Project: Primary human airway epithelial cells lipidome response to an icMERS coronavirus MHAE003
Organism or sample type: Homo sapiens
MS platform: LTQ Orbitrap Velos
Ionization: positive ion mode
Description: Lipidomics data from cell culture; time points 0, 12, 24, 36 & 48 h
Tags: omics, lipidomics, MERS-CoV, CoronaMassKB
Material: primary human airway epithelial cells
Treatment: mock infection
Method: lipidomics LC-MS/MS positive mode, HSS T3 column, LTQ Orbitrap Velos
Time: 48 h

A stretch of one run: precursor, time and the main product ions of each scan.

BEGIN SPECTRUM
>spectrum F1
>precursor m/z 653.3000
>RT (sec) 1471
ion 205.1580: 8 | ion 369.1814: 5 | ion 393.0855: 7 | ion 541.1735: 38 | ion 565.4182: 7 | ion 597.2349: 100 | ion 653.2929: 29
END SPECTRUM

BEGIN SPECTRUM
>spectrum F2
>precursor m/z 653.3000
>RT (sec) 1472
ion 541.2677: 14 | ion 565.5307: 12 | ion 597.2814: 100 | ion 598.0025: 4
END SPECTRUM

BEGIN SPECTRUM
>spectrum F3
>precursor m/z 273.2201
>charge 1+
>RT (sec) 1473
ion 121.0340: 14 | ion 135.1187: 13 | ion 165.1325: 35 | ion 191.1597: 26 | ion 199.1663: 9 | ion 201.1713: 19 | ion 203.1223: 15 | ion 217.1057: 28 | ion 245.2070: 79 | ion 255.2162: 100
END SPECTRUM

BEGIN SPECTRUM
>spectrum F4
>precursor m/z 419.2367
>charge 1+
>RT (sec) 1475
ion 117.0778: 32 | ion 193.1436: 17 | ion 219.1252: 7 | ion 221.1531: 46 | ion 297.2502: 100 | ion 363.1736: 10 | ion 401.2714: 12
END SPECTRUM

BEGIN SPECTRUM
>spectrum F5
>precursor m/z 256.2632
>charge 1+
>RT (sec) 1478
ion 130.1540: 11 | ion 154.1702: 14 | ion 155.1699: 11 | ion 158.1509: 10 | ion 172.1608: 14 | ion 186.1885: 17 | ion 214.0491: 15 | ion 221.0704: 11 | ion 238.2162: 100 | ion 239.2523: 28
END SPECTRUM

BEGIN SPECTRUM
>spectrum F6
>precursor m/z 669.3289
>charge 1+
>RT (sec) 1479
ion 181.0255: 16 | ion 245.0931: 8 | ion 283.1088: 12 | ion 313.1194: 29 | ion 369.1817: 100 | ion 557.2054: 53 | ion 613.2678: 100 | ion 669.3301: 50
END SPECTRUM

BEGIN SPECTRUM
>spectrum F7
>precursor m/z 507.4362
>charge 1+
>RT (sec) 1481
ion 283.2092: 31 | ion 395.3789: 100 | ion 489.4639: 4
END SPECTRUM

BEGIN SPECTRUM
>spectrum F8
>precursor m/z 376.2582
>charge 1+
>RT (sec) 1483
ion 83.0825: 19 | ion 113.0703: 40 | ion 131.0437: 100 | ion 293.1764: 31 | ion 302.2230: 20 | ion 318.3682: 8 | ion 320.2235: 37 | ion 357.3912: 22 | ion 358.3465: 65 | ion 359.3370: 14
END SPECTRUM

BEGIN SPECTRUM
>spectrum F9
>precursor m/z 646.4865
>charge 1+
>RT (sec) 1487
ion 422.3549: 9 | ion 475.4522: 10 | ion 492.4612: 8 | ion 533.5610: 5 | ion 534.4257: 100 | ion 535.1705: 5 | ion 541.5124: 10 | ion 599.5595: 21 | ion 631.5526: 20
END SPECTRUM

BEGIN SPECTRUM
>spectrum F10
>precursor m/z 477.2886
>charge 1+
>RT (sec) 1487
ion 357.3260: 14 | ion 364.3503: 36 | ion 365.2003: 88 | ion 373.2284: 14 | ion 417.4908: 18 | ion 419.3834: 14 | ion 421.1407: 29 | ion 458.4240: 24 | ion 459.3687: 100 | ion 460.3786: 19
END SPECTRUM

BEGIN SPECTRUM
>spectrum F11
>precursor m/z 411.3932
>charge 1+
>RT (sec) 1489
ion 217.0714: 6 | ion 289.2236: 6 | ion 309.3236: 10 | ion 337.2326: 9 | ion 351.4139: 8 | ion 353.3098: 6 | ion 355.1174: 38 | ion 365.3124: 7 | ion 393.3442: 100 | ion 394.3514: 11
END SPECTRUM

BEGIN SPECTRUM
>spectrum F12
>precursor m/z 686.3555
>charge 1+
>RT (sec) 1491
ion 199.0633: 7 | ion 227.1577: 13 | ion 255.1944: 8 | ion 429.1848: 12 | ion 430.1923: 10 | ion 431.1334: 23 | ion 546.3203: 25 | ion 668.6080: 18 | ion 669.6381: 100 | ion 678.0674: 11
END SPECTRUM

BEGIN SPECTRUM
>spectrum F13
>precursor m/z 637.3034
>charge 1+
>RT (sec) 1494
ion 337.0230: 6 | ion 393.0853: 15 | ion 469.1162: 4 | ion 525.1793: 36 | ion 581.2413: 100 | ion 637.3033: 14
END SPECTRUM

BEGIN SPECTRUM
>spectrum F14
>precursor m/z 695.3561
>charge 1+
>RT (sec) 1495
ion 311.3204: 47 | ion 594.6802: 42 | ion 595.8152: 24 | ion 635.5377: 80 | ion 637.7117: 36 | ion 639.4681: 39 | ion 676.7620: 49 | ion 677.6643: 100 | ion 678.6030: 64 | ion 687.1684: 57
END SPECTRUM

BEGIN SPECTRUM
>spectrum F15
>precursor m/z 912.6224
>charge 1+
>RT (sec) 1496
ion 227.0502: 100 | ion 309.3394: 28 | ion 487.3967: 5 | ion 538.1596: 13 | ion 895.6434: 92
END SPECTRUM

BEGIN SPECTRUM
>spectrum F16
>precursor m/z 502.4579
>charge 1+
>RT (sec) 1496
ion 140.1430: 29 | ion 251.1974: 3 | ion 277.2127: 2 | ion 363.3223: 16 | ion 389.3379: 7 | ion 390.3329: 20 | ion 502.4577: 100
END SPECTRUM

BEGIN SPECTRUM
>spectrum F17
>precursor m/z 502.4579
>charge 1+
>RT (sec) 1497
ion 140.0536: 8 | ion 251.2096: 4 | ion 363.3303: 42 | ion 389.3846: 10 | ion 390.3467: 100 | ion 484.4192: 8 | ion 485.4171: 11
END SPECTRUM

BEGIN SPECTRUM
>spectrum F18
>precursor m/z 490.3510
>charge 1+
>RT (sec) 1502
ion 347.2246: 18 | ion 417.4317: 5 | ion 434.3460: 14 | ion 471.5037: 5 | ion 472.4214: 29 | ion 473.3778: 100
END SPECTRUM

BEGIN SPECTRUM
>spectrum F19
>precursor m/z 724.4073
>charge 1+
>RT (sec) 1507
ion 309.1731: 21 | ion 310.3688: 11 | ion 574.7510: 9 | ion 625.5663: 13 | ion 665.5256: 7 | ion 675.2242: 100 | ion 676.0261: 15 | ion 705.6622: 8 | ion 706.5739: 17 | ion 707.5079: 10
END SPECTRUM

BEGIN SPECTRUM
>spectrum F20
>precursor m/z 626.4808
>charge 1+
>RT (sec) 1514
ion 283.2782: 36 | ion 514.3416: 12 | ion 608.6931: 7 | ion 609.5150: 100
END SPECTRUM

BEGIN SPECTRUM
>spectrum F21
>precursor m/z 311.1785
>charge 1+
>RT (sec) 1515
ion 105.0743: 20 | ion 167.0327: 15 | ion 181.0327: 11 | ion 191.1574: 7 | ion 205.1703: 28 | ion 206.9691: 10 | ion 211.9724: 8 | ion 226.2498: 10 | ion 233.2181: 100 | ion 240.2584: 10
END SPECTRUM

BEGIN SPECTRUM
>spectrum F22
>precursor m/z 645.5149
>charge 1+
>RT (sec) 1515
ion 363.2729: 15 | ion 388.2809: 10 | ion 431.3356: 100 | ion 461.3332: 8 | ion 486.4270: 8 | ion 487.3974: 9 | ion 490.3848: 10 | ion 517.3958: 56 | ion 559.4542: 8 | ion 645.5146: 39
END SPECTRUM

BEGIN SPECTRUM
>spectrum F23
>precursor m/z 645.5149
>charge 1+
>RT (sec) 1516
ion 431.4721: 28 | ion 460.5347: 15 | ion 487.4818: 10 | ion 490.5254: 10 | ion 517.4949: 100 | ion 533.4388: 18 | ion 559.6063: 18 | ion 585.5700: 9 | ion 615.5992: 9 | ion 627.6002: 10
END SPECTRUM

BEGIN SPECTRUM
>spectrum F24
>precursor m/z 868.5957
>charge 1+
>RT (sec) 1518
ion 227.1606: 100 | ion 309.3071: 11 | ion 487.3860: 5 | ion 850.7756: 4 | ion 851.6804: 47
END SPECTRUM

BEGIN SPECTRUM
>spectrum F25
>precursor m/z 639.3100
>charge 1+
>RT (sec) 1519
ion 369.1819: 4 | ion 393.0854: 6 | ion 394.0888: 10 | ion 395.0903: 8 | ion 471.1231: 4 | ion 526.1826: 17 | ion 527.1852: 35 | ion 582.2448: 22 | ion 583.2478: 100 | ion 639.3103: 13
END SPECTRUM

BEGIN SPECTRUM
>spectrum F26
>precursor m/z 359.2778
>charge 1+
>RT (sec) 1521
ion 135.0662: 15 | ion 191.1628: 12 | ion 205.2350: 14 | ion 233.2062: 21 | ion 246.2827: 12 | ion 247.1534: 16 | ion 275.2511: 15 | ion 303.3122: 34 | ion 313.3383: 11 | ion 341.3215: 100
END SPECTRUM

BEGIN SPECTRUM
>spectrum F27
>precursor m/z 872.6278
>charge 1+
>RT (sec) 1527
ion 227.1897: 100 | ion 227.9912: 5 | ion 303.2248: 6 | ion 309.2735: 17 | ion 359.3162: 8 | ion 687.8794: 6 | ion 811.5010: 6 | ion 854.6448: 10 | ion 855.7213: 50 | ion 872.6147: 6
END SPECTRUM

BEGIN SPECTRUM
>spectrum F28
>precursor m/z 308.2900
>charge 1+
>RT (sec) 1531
ion 97.0834: 21 | ion 152.1493: 16 | ion 178.0992: 17 | ion 180.1711: 15 | ion 192.2350: 23 | ion 194.1402: 21 | ion 206.1696: 28 | ion 220.1757: 32 | ion 234.1607: 20 | ion 290.2702: 100
END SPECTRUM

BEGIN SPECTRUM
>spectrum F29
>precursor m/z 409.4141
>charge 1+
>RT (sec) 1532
ion 140.1541: 49 | ion 287.2627: 13 | ion 335.4045: 7 | ion 349.4077: 4 | ion 351.3804: 5 | ion 353.2850: 8 | ion 363.4421: 5 | ion 373.3507: 10 | ion 391.3912: 100 | ion 392.3626: 18
END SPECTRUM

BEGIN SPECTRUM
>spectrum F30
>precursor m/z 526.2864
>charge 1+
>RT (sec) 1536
ion 124.9371: 4 | ion 167.9791: 33 | ion 185.9896: 5 | ion 239.0459: 6 | ion 465.2339: 100 | ion 469.1165: 6 | ion 470.1197: 9 | ion 483.2437: 6 | ion 526.2862: 16
END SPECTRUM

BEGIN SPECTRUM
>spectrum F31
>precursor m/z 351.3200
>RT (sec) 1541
ion 109.1208: 12 | ion 123.0181: 12 | ion 165.1523: 7 | ion 191.0861: 7 | ion 239.2710: 22 | ion 293.3252: 78 | ion 295.2729: 7 | ion 309.3687: 11 | ion 310.3390: 7 | ion 333.3065: 100
END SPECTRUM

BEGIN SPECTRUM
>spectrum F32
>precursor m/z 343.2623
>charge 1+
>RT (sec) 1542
ion 189.0947: 11 | ion 217.1337: 100 | ion 217.7843: 6 | ion 287.2275: 79 | ion 325.2462: 28 | ion 326.2787: 5
END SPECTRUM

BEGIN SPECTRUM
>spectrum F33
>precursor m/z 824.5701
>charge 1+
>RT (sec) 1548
ion 171.1283: 21 | ion 227.2520: 100 | ion 309.3839: 5 | ion 431.3110: 5 | ion 487.3419: 7 | ion 806.7021: 7 | ion 807.6677: 45
END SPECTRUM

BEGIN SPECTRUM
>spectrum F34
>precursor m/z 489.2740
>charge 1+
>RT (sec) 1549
ion 359.2349: 7 | ion 415.2628: 14 | ion 433.2579: 100 | ion 433.9941: 5 | ion 471.3380: 25
END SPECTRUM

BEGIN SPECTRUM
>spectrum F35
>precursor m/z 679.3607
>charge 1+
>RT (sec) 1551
ion 184.0342: 100 | ion 184.9673: 9 | ion 423.3394: 12 | ion 505.3636: 17 | ion 567.5847: 21 | ion 621.5061: 26 | ion 647.5681: 16 | ion 660.6830: 15 | ion 661.5793: 44 | ion 662.6349: 19
END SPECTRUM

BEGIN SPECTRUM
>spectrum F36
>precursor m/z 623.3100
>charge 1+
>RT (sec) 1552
ion 433.1529: 1 | ion 434.1572: 1 | ion 435.1592: 1 | ion 565.2463: 1 | ion 566.2510: 12 | ion 567.2541: 11 | ion 623.3159: 100
END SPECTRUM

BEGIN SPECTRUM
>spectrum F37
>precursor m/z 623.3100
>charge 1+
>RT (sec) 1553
ion 565.4645: 14 | ion 566.3892: 100 | ion 567.3759: 40
END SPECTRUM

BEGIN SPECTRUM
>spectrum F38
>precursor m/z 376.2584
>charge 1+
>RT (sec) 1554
ion 131.0062: 12 | ion 166.1902: 9 | ion 263.3184: 42 | ion 293.2740: 45 | ion 302.2861: 100 | ion 320.3808: 26 | ion 340.3229: 14 | ion 357.3238: 23 | ion 358.2850: 92 | ion 359.3751: 23
END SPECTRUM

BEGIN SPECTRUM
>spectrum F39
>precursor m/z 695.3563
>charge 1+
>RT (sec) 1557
ion 133.9862: 27 | ion 135.8519: 24 | ion 156.1386: 37 | ion 157.1338: 28 | ion 184.0737: 49 | ion 243.2350: 27 | ion 352.4199: 25 | ion 525.1661: 31 | ion 585.9172: 31 | ion 695.3495: 100
END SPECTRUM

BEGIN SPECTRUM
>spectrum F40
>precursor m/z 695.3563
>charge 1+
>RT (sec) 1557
ion 557.5582: 16 | ion 597.6286: 20 | ion 621.3912: 39 | ion 635.5222: 34 | ion 637.4910: 27 | ion 639.5258: 20 | ion 649.6545: 17 | ion 676.5493: 29 | ion 677.6735: 100 | ion 678.5580: 40
END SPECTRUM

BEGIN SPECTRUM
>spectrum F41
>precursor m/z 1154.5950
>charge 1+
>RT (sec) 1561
ion 785.7008: 38 | ion 881.7307: 34 | ion 898.7753: 28 | ion 909.7313: 27 | ion 1019.8921: 29 | ion 1034.0889: 45 | ion 1096.0104: 26 | ion 1096.6859: 48 | ion 1137.7789: 100 | ion 1138.6633: 32
END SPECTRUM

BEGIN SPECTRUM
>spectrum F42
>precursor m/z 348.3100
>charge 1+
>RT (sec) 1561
ion 152.1717: 37 | ion 168.0807: 35 | ion 236.1841: 39 | ion 325.8683: 32 | ion 330.2777: 100
END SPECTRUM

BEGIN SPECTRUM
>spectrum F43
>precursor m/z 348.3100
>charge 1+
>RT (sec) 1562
ion 132.9588: 18 | ion 151.1119: 56 | ion 152.0841: 24 | ion 286.2942: 13 | ion 288.2661: 15 | ion 290.2766: 20 | ion 329.6698: 16 | ion 330.3462: 98 | ion 331.2942: 100 | ion 331.9008: 12
END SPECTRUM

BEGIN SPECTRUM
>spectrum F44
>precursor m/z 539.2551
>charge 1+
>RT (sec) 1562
ion 159.0645: 39 | ion 175.0235: 16 | ion 230.9086: 32 | ion 253.1364: 17 | ion 283.2757: 6 | ion 417.2042: 6 | ion 445.2563: 7 | ion 483.2262: 100 | ion 521.5159: 42 | ion 522.4589: 24
END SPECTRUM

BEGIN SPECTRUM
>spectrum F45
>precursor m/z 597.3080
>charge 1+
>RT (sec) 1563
ion 340.3289: 14 | ion 341.3987: 21 | ion 536.6089: 12 | ion 537.6622: 25 | ion 539.5997: 20 | ion 540.3336: 20 | ion 541.2625: 61 | ion 578.5046: 36 | ion 579.4913: 100 | ion 580.4482: 22
END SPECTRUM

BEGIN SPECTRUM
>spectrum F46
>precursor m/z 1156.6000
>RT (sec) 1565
ion 580.0500: 27 | ion 588.4351: 100 | ion 684.4146: 26 | ion 817.0889: 30 | ion 828.7592: 25 | ion 960.3610: 28 | ion 1120.8597: 50 | ion 1121.9709: 28 | ion 1125.0387: 26 | ion 1139.8523: 47
END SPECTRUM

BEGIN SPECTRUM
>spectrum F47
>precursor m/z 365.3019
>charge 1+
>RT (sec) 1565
ion 97.1348: 21 | ion 123.0759: 9 | ion 151.1744: 7 | ion 253.2633: 6 | ion 307.2754: 13 | ion 309.2820: 11 | ion 329.3498: 12 | ion 346.4265: 6 | ion 347.3412: 100 | ion 348.2842: 13
END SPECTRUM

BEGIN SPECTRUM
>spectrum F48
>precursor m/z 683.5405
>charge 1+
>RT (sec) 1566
ion 181.0255: 81 | ion 227.0459: 19 | ion 259.1087: 12 | ion 283.1090: 24 | ion 313.1190: 61 | ion 369.1814: 100 | ion 543.1890: 41 | ion 571.2217: 16 | ion 599.2493: 12 | ion 627.2823: 15
END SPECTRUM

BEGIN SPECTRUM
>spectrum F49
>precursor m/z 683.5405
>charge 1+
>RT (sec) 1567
ion 369.1263: 8 | ion 427.1712: 4 | ion 429.0957: 14 | ion 571.3559: 8 | ion 627.4135: 100 | ion 628.4796: 20 | ion 647.6171: 6 | ion 665.5177: 11 | ion 666.2941: 8
END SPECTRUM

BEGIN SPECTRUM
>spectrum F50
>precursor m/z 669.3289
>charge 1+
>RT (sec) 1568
ion 181.0257: 10 | ion 301.1561: 8 | ion 313.1196: 7 | ion 369.1820: 71 | ion 557.2057: 34 | ion 613.2682: 100 | ion 669.3306: 42
END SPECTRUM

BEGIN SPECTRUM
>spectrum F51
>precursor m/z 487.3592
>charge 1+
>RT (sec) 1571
ion 353.2512: 47 | ion 360.3123: 91 | ion 361.3258: 39 | ion 427.3993: 11 | ion 429.4340: 22 | ion 431.3267: 21 | ion 443.3953: 21 | ion 468.4467: 31 | ion 469.4065: 100 | ion 470.3473: 15
END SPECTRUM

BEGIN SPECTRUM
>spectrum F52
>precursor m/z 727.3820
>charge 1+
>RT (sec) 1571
ion 120.9657: 10 | ion 146.9805: 12 | ion 216.1231: 8 | ion 369.1817: 28 | ion 543.3997: 77 | ion 544.4050: 48 | ion 606.5549: 17 | ion 613.2667: 76 | ion 628.5343: 14 | ion 669.3296: 100
END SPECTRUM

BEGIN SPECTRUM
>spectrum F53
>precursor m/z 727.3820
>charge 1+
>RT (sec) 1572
ion 628.6519: 17 | ion 629.6829: 5 | ion 667.5012: 21 | ion 668.6179: 14 | ion 669.4358: 100 | ion 708.5673: 6 | ion 709.6497: 12
END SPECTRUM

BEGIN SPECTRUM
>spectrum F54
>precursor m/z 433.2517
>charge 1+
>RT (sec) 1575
ion 131.0296: 23 | ion 235.1152: 100 | ion 313.2758: 9 | ion 415.3459: 13
END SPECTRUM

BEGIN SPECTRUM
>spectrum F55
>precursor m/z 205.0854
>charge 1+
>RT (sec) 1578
ion 109.0666: 33 | ion 121.1418: 16 | ion 123.1316: 5 | ion 135.0988: 83 | ion 149.1437: 70 | ion 159.0327: 5 | ion 161.2049: 9 | ion 163.1026: 100 | ion 177.0731: 6 | ion 187.1555: 47
END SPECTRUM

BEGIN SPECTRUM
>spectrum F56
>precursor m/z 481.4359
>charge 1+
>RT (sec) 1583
ion 407.3710: 9 | ion 421.2873: 15 | ion 423.3901: 18 | ion 425.4003: 12 | ion 445.4621: 16 | ion 449.2411: 15 | ion 462.4127: 19 | ion 463.4109: 100 | ion 464.3116: 15 | ion 481.4351: 28
END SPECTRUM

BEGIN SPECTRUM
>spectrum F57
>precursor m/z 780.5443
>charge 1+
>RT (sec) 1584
ion 171.0554: 34 | ion 227.1537: 100 | ion 487.4300: 5 | ion 762.7175: 7 | ion 763.6077: 45
END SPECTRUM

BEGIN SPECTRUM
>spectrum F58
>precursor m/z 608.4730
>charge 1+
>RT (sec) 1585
ion 309.3627: 30 | ion 496.4841: 10 | ion 561.6389: 6 | ion 590.8770: 11 | ion 591.5734: 100 | ion 592.2228: 5
END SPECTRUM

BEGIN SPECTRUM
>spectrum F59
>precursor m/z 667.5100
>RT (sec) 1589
ion 133.0853: 5 | ion 496.3521: 34 | ion 524.3480: 7 | ion 529.3866: 12 | ion 580.4091: 100 | ion 667.5143: 34
END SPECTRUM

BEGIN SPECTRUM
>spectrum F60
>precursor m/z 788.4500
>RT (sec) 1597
ion 227.1617: 17 | ion 371.1926: 80 | ion 383.3178: 18 | ion 419.3249: 100 | ion 603.5829: 9 | ion 722.5262: 11 | ion 725.4597: 8 | ion 741.6583: 10 | ion 752.5442: 93 | ion 770.7496: 7
END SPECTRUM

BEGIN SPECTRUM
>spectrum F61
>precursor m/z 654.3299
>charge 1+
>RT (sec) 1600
ion 100.1122: 3 | ion 123.1172: 3 | ion 140.1431: 4 | ion 283.2637: 4 | ion 309.2806: 7 | ion 310.2818: 7 | ion 311.2827: 4 | ion 581.4199: 5 | ion 598.2834: 5 | ion 654.3383: 100
END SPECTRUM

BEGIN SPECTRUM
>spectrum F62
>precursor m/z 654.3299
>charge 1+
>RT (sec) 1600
ion 580.4373: 9 | ion 581.5944: 5 | ion 597.3928: 9 | ion 598.5007: 4 | ion 636.5958: 13 | ion 637.3801: 100
END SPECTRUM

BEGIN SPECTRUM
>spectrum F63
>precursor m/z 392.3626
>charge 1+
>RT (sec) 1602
ion 95.0854: 5 | ion 97.1004: 5 | ion 109.1010: 8 | ion 121.1009: 5 | ion 207.1124: 17 | ion 222.2219: 6 | ion 224.1378: 9 | ion 308.1964: 100 | ion 319.3103: 8 | ion 374.2428: 33
END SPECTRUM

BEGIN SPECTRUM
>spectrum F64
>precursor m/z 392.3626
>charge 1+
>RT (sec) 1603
ion 148.9886: 5 | ion 280.1629: 5 | ion 308.2369: 11 | ion 337.0256: 4 | ion 374.2826: 100 | ion 375.2614: 10
END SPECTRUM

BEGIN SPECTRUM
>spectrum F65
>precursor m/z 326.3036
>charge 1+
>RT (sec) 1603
ion 95.0853: 44 | ion 97.1010: 33 | ion 109.1009: 46 | ion 111.1166: 13 | ion 123.1165: 24 | ion 137.1321: 7 | ion 249.2569: 13 | ion 267.2674: 100 | ion 298.3098: 60 | ion 308.2939: 15
END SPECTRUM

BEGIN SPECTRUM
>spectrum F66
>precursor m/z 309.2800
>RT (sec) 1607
ion 123.1052: 8 | ion 137.0851: 9 | ion 165.1590: 15 | ion 179.0442: 12 | ion 193.1251: 9 | ion 207.1728: 9 | ion 225.1824: 10 | ion 263.2943: 18 | ion 273.2780: 17 | ion 291.2913: 100
END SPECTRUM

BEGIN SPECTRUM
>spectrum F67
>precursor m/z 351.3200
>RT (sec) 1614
ion 109.1219: 15 | ion 123.1073: 9 | ion 151.1471: 10 | ion 165.1364: 6 | ion 293.3185: 83 | ion 295.1779: 14 | ion 305.3260: 7 | ion 309.3564: 11 | ion 333.3463: 100 | ion 334.1100: 9
END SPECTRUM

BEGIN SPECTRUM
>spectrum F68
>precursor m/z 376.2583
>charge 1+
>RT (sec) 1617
ion 149.1681: 6 | ion 292.2983: 6 | ion 293.1499: 22 | ion 302.3160: 16 | ion 318.3865: 7 | ion 348.3291: 6 | ion 357.3668: 21 | ion 358.2964: 74 | ion 359.3062: 9 | ion 376.2627: 100
END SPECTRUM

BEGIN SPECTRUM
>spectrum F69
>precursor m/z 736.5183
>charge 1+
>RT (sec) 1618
ion 227.2063: 100 | ion 227.8813: 4 | ion 718.6975: 11 | ion 719.5856: 64
END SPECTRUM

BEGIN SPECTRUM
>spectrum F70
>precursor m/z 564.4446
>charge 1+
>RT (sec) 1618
ion 105.0331: 4 | ion 309.2779: 58 | ion 310.2812: 100
END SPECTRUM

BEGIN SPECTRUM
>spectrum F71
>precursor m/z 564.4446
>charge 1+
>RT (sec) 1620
ion 309.2956: 9 | ion 310.3131: 15 | ion 547.5486: 18 | ion 548.5185: 100
END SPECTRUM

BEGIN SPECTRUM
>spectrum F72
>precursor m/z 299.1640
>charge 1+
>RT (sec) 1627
ion 149.0574: 100 | ion 240.2330: 9 | ion 243.1725: 88 | ion 281.2628: 6
END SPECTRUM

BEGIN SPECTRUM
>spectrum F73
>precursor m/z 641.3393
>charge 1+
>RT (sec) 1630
ion 193.1270: 100 | ion 295.1997: 12 | ion 313.1669: 67 | ion 397.3083: 13 | ion 399.3081: 24 | ion 401.3401: 92 | ion 501.2729: 33 | ion 503.5251: 11 | ion 521.3422: 44 | ion 623.4796: 13
END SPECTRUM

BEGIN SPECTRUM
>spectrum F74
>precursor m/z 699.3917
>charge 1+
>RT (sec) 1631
ion 579.6960: 34 | ion 587.5225: 25 | ion 600.5751: 75 | ion 601.5793: 98 | ion 625.6196: 29 | ion 639.5914: 34 | ion 641.5992: 38 | ion 680.8103: 66 | ion 681.6496: 100 | ion 682.6846: 34
END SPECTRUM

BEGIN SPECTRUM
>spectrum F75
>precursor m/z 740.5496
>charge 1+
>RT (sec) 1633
ion 171.1274: 34 | ion 227.2207: 100 | ion 303.1725: 4 | ion 722.7609: 7 | ion 723.6315: 14
END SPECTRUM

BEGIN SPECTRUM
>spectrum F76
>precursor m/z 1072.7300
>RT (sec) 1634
ion 227.2441: 100 | ion 255.2799: 6 | ion 283.2873: 8 | ion 331.2730: 8 | ion 359.3945: 5 | ion 790.6019: 6 | ion 987.5704: 11 | ion 1012.1210: 9 | ion 1055.0411: 11 | ion 1055.8948: 48
END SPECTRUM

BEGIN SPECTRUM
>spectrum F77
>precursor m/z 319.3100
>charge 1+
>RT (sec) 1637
ion 123.1396: 13 | ion 135.1280: 8 | ion 151.0937: 15 | ion 163.1389: 9 | ion 207.1366: 9 | ion 219.2170: 8 | ion 235.2588: 7 | ion 249.2994: 11 | ion 273.3057: 51 | ion 301.3340: 100
END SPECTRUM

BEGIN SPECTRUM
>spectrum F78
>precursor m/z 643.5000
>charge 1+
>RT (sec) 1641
ion 361.2325: 7 | ion 403.2724: 6 | ion 489.4352: 14 | ion 523.4702: 6 | ion 531.4937: 8 | ion 557.5423: 100 | ion 558.5541: 87 | ion 587.5153: 11 | ion 613.6439: 14 | ion 625.5308: 8
END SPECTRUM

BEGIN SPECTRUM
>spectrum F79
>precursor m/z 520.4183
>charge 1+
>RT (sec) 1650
ion 309.2893: 13 | ion 502.8044: 12 | ion 503.4778: 100
END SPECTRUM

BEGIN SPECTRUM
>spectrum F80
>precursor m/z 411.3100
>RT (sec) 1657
ion 135.1385: 20 | ion 149.1964: 100 | ion 217.2274: 21 | ion 289.9863: 41 | ion 333.3648: 22 | ion 337.4181: 16 | ion 350.7378: 18 | ion 353.4248: 23 | ion 355.4170: 60 | ion 394.4752: 35
END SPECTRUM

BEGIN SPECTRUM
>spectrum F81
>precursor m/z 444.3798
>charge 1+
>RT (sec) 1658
ion 318.3072: 11 | ion 323.3856: 23 | ion 371.4194: 16 | ion 384.4301: 9 | ion 386.4262: 12 | ion 388.4705: 19 | ion 408.4606: 9 | ion 425.4819: 41 | ion 426.4540: 100 | ion 427.4335: 55
END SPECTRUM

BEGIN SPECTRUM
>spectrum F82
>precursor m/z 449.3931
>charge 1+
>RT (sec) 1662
ion 294.2882: 11 | ion 295.2932: 16 | ion 389.2898: 11 | ion 391.3665: 10 | ion 393.2312: 18 | ion 413.3661: 11 | ion 417.4549: 10 | ion 430.4916: 7 | ion 431.3963: 100 | ion 432.3198: 12
END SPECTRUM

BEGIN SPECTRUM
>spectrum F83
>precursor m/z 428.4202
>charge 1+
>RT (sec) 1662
ion 297.3018: 57 | ion 311.3528: 16 | ion 340.9464: 9 | ion 368.3114: 11 | ion 371.2796: 7 | ion 372.2966: 47 | ion 392.4657: 8 | ion 393.4012: 32 | ion 410.2390: 100 | ion 411.2371: 60
END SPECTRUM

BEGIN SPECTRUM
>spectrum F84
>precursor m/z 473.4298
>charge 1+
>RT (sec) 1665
ion 123.1041: 7 | ion 173.2213: 5 | ion 244.2650: 6 | ion 347.2838: 6 | ion 401.4248: 6 | ion 413.3610: 7 | ion 417.3752: 61 | ion 437.4696: 8 | ion 455.3571: 100 | ion 456.3592: 21
END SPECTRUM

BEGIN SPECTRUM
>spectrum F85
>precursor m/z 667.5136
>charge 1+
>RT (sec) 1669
ion 309.3328: 35 | ion 310.2975: 26 | ion 555.4783: 4 | ion 567.7260: 4 | ion 580.5054: 100 | ion 649.5690: 8
END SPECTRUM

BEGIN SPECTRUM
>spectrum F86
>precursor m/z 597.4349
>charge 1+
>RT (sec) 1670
ion 512.4568: 9 | ion 521.2534: 9 | ion 537.5308: 21 | ion 539.4916: 16 | ion 540.6844: 12 | ion 541.3824: 17 | ion 565.4874: 9 | ion 578.6714: 10 | ion 579.4796: 79 | ion 580.4752: 100
END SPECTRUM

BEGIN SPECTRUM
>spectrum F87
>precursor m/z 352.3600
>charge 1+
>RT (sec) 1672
ion 184.1174: 44 | ion 198.1545: 62 | ion 212.1822: 73 | ion 226.1915: 90 | ion 240.2172: 95 | ion 254.2220: 100 | ion 268.2304: 99 | ion 282.2661: 91 | ion 296.3059: 71 | ion 334.2778: 65
END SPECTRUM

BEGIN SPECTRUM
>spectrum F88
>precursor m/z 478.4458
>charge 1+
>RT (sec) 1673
ion 255.1651: 17 | ion 367.3371: 37 | ion 418.4543: 12 | ion 420.3770: 13 | ion 442.4576: 14 | ion 443.3770: 17 | ion 446.4878: 14 | ion 459.4597: 23 | ion 460.4736: 100 | ion 461.4031: 59
END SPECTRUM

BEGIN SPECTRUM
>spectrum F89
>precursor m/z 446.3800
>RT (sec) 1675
ion 297.3432: 15 | ion 317.3203: 11 | ion 345.2580: 41 | ion 346.2809: 27 | ion 390.3648: 20 | ion 416.4277: 12 | ion 427.3991: 10 | ion 428.3669: 100 | ion 429.3367: 69 | ion 430.1293: 35
END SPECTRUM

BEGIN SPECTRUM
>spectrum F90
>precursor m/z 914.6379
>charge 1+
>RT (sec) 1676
ion 311.2581: 43 | ion 897.6722: 100
END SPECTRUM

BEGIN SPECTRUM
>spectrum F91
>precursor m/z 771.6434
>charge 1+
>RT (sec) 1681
ion 630.6328: 13 | ion 659.5004: 36 | ion 673.6927: 37 | ion 697.4999: 13 | ion 711.5787: 19 | ion 713.6085: 17 | ion 735.8959: 20 | ion 739.8638: 20 | ion 753.5327: 100 | ion 754.7289: 49
END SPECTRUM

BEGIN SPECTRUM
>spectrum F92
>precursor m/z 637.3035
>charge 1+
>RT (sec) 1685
ion 165.0308: 16 | ion 241.0621: 8 | ion 297.1245: 13 | ion 337.0233: 10 | ion 353.1872: 100 | ion 393.0856: 23 | ion 525.1710: 41 | ion 525.2367: 16 | ion 581.2267: 86 | ion 581.3004: 58
END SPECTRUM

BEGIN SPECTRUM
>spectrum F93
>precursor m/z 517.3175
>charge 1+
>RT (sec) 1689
ion 321.0652: 37 | ion 323.2458: 77 | ion 391.2812: 11 | ion 435.4156: 18 | ion 443.3973: 14 | ion 457.4032: 24 | ion 461.3365: 21 | ion 498.5943: 19 | ion 499.5119: 100 | ion 500.4250: 14
END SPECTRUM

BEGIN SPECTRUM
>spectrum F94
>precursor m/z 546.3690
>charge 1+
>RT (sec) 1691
ion 327.1571: 12 | ion 459.2249: 45 | ion 486.5036: 10 | ion 487.3692: 12 | ion 488.4052: 11 | ion 490.4092: 11 | ion 510.5681: 10 | ion 527.4993: 35 | ion 528.5691: 62 | ion 529.4764: 100
END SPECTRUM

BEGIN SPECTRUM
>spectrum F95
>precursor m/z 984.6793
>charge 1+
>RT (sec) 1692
ion 199.1741: 18 | ion 227.2284: 100 | ion 331.3282: 5 | ion 966.7119: 7 | ion 967.8019: 31
END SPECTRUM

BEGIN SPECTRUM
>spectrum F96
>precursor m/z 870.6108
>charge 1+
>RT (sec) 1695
ion 311.3263: 48 | ion 853.0789: 14 | ion 853.7504: 100
END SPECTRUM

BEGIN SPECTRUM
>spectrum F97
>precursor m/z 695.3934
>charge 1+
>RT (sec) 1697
ion 594.5510: 10 | ion 595.5463: 5 | ion 635.6126: 5 | ion 637.5024: 100 | ion 677.6662: 11
END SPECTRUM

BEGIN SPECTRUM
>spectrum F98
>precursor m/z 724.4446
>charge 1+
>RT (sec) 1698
ion 184.0732: 10 | ion 216.1202: 5 | ion 227.1992: 6 | ion 309.2780: 6 | ion 353.1869: 21 | ion 581.2766: 37 | ion 603.5266: 5 | ion 626.5071: 6 | ion 637.3394: 100 | ion 724.4542: 9
END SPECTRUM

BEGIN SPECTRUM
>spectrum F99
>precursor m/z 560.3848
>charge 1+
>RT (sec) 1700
ion 419.3609: 80 | ion 421.3655: 25 | ion 459.6518: 10 | ion 500.4034: 16 | ion 501.3800: 19 | ion 502.5539: 14 | ion 525.4104: 17 | ion 541.4883: 34 | ion 542.5305: 100 | ion 543.5123: 31
END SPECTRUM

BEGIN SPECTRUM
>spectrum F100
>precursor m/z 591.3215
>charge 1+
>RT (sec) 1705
ion 471.3858: 10 | ion 478.4492: 14 | ion 531.4756: 12 | ion 533.4435: 13 | ion 543.3652: 10 | ion 545.5780: 8 | ion 559.3651: 100 | ion 572.5573: 15 | ion 573.5357: 71 | ion 574.5580: 16
END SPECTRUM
